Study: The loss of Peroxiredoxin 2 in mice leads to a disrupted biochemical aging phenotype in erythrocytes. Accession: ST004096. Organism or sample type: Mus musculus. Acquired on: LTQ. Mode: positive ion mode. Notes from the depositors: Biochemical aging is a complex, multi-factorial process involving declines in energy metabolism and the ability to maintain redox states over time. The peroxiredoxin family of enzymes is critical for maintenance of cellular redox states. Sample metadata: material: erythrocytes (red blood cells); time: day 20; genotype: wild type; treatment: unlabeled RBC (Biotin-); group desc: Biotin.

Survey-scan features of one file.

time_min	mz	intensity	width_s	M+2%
5.53	345.1	1.0e5	4	-
5.54	530.2	9.4e5	2	9
5.54	480.2	4.3e5	2	12
5.54	552.3	1.7e5	2	-
5.54	332.1	1.6e5	2	-
5.54	544.4	1.4e5	2	-
5.54	502.3	1.2e5	2	-
5.55	834.6	1.3e6	2	22
5.55	768.6	4.5e5	2	13
5.55	469.4	2.7e5	2	-
5.55	680.0	2.5e5	2	16
5.55	833.9	2.1e5	4	-
5.55	663.3	1.9e5	2	-
5.55	636.3	1.8e5	4	21
5.55	391.0	1.3e5	8	-
5.55	685.6	9.9e4	2	-
5.55	243.3	9.6e4	2	-
5.55	752.4	8.9e4	6	-
5.55	496.4	7.6e5	2	10
5.55	518.3	4.6e5	2	-
5.56	464.1	6.0e5	3	18
5.56	356.2	1.8e5	3	-
5.56	340.2	1.3e5	2	-
5.56	339.5	1.0e5	2	-
5.56	336.3	9.8e4	2	-
5.56	385.4	8.9e4	2	-
5.57	292.2	1.0e5	2	-
5.57	442.1	3.5e6	2	5
5.57	447.4	6.8e5	2	9
5.57	454.1	2.3e5	3	-
5.57	484.0	1.8e5	2	-
5.57	346.1	1.5e5	3	-
5.57	870.3	1.0e5	2	-
5.58	746.5	9.6e4	6	-
5.59	826.5	1.4e5	4	-
5.59	270.4	1.0e5	2	-
5.60	694.5	1.0e5	2	-
5.61	806.5	3.6e5	5	28
5.61	706.5	1.5e5	3	22
5.61	828.5	1.4e5	8	-
5.62	725.5	2.0e5	4	-
5.62	723.2	1.0e5	2	-
5.63	703.4	4.9e5	4	14
5.63	896.9	2.9e5	2	-
5.63	723.6	1.2e5	3	-
5.64	456.2	1.6e7	2	4
5.64	461.4	2.4e6	2	6
5.64	439.2	7.8e5	2	-
5.64	497.9	7.7e5	2	6
5.64	897.7	6.1e5	3	-
5.64	892.0	2.2e5	2	-
5.64	726.5	1.2e5	4	-
5.66	752.6	2.1e5	2	-
5.66	764.3	1.5e5	5	-
5.67	330.1	2.1e5	2	15
5.67	453.5	8.8e4	3	-
5.68	101.2	9.4e4	31	-
5.68	329.3	9.1e4	4	-
5.69	418.5	9.1e4	9	-
5.69	419.1	1.7e5	9	-
5.69	411.3	1.5e5	3	-
5.69	781.5	1.5e5	3	-
5.71	811.4	1.0e5	2	-
5.71	470.2	2.1e6	2	6
5.71	475.4	5.7e5	2	-
5.71	854.5	1.6e5	4	-
5.71	453.2	1.2e5	2	-
5.72	837.6	9.2e5	4	-
5.72	754.5	6.7e5	3	11
5.72	815.6	4.4e5	4	-
5.72	819.6	2.7e5	4	-
5.72	732.5	2.6e5	3	16
5.72	792.5	2.0e5	5	-
5.72	810.4	1.1e5	6	-
5.72	832.5	1.1e5	5	-
5.73	796.6	2.5e5	4	-
5.73	406.4	9.7e4	3	-
5.73	811.0	5.1e5	2	-
5.73	417.3	2.4e5	7	-
5.73	826.7	1.8e5	2	-
5.73	825.6	1.4e5	2	-
5.73	824.6	1.2e5	2	-
5.73	823.7	1.1e5	2	-
5.73	814.9	1.0e5	3	-
5.74	546.4	5.3e5	2	-
5.74	548.1	5.1e5	2	6
5.74	818.6	4.8e5	4	-
5.74	524.5	4.1e5	2	7
5.74	553.5	1.2e5	2	-
5.75	790.3	6.9e5	4	-
5.75	797.6	1.5e5	4	-
5.75	839.7	1.5e5	8	-
5.77	804.5	7.5e5	3	19
5.77	840.6	1.1e5	9	-
5.77	344.0	9.8e4	3	-
5.78	440.1	5.2e5	2	8
5.79	370.1	2.4e5	2	-
5.80	782.5	1.0e6	6	13
5.80	484.2	1.9e6	3	7
5.80	489.4	3.2e5	3	12
